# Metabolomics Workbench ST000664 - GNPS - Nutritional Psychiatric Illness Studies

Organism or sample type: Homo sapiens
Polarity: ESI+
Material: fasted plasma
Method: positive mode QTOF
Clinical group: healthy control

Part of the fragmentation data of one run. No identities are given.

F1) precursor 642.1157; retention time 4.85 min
TOP, over 60%	625.3192
HIGH, 25 to 60%	624.3212
MID, 5 to 25%	511.1967 / 512.1948 / 513.1889 / 568.2601 / 569.2598
LOW, up to 5%	281.1210 / 456.1348

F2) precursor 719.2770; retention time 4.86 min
TOP, over 60%	719.2768
MID, 5 to 25%	184.0732
LOW, up to 5%	385.1032 / 397.0367 / 453.0809 / 471.0896 / 547.1210 / 593.2137 / 659.2303 / 659.2673 / 661.5426 / 677.2537 / 701.5523 / 716.9778

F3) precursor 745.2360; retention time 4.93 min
TOP, over 60%	745.2391
MID, 5 to 25%	59.0631 / 125.1079
LOW, up to 5%	184.0724 / 643.3005 / 644.2924 / 660.2636

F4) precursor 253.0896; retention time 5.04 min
TOP, over 60%	116.9683 / 195.0365
HIGH, 25 to 60%	59.0632
MID, 5 to 25%	134.9789 / 253.0886
LOW, up to 5%	88.9375

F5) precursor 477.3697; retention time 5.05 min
TOP, over 60%	59.0632 / 477.3713
MID, 5 to 25%	59.0850 / 335.1812 / 417.1569

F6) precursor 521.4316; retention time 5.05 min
TOP, over 60%	521.4324
HIGH, 25 to 60%	59.0631
MID, 5 to 25%	417.1555 / 441.3618
LOW, up to 5%	195.0363

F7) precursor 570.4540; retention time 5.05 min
TOP, over 60%	570.4579
HIGH, 25 to 60%	371.2229
MID, 5 to 25%	89.0615 / 177.1129 / 195.0377 / 466.1349 / 527.3486 / 553.4226
LOW, up to 5%	59.0649 / 133.0868 / 416.9753

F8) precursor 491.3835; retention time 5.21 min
TOP, over 60%	59.0624 / 491.3870
MID, 5 to 25%	100.1145 / 195.0368

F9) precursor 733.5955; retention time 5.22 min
TOP, over 60%	675.5446
HIGH, 25 to 60%	184.0725
MID, 5 to 25%	733.5963

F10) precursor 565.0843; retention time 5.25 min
TOP, over 60%	371.0541
MID, 5 to 25%	195.0363 / 329.0090 / 565.0820
LOW, up to 5%	310.9946

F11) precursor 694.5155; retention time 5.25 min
TOP, over 60%	694.5178
HIGH, 25 to 60%	579.5353
MID, 5 to 25%	474.4677 / 492.4757 / 664.9850
LOW, up to 5%	280.2611 / 346.0275 / 448.7798 / 458.4211 / 610.3911 / 624.4147 / 654.4017

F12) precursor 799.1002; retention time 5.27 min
TOP, over 60%	411.0475
HIGH, 25 to 60%	217.0178 / 605.0769
MID, 5 to 25%	184.0748 / 587.0565 / 697.5388 / 780.5566 / 781.0721 / 781.5491 / 799.1048
LOW, up to 5%	393.0326 / 780.5239 / 780.5884 / 781.5674
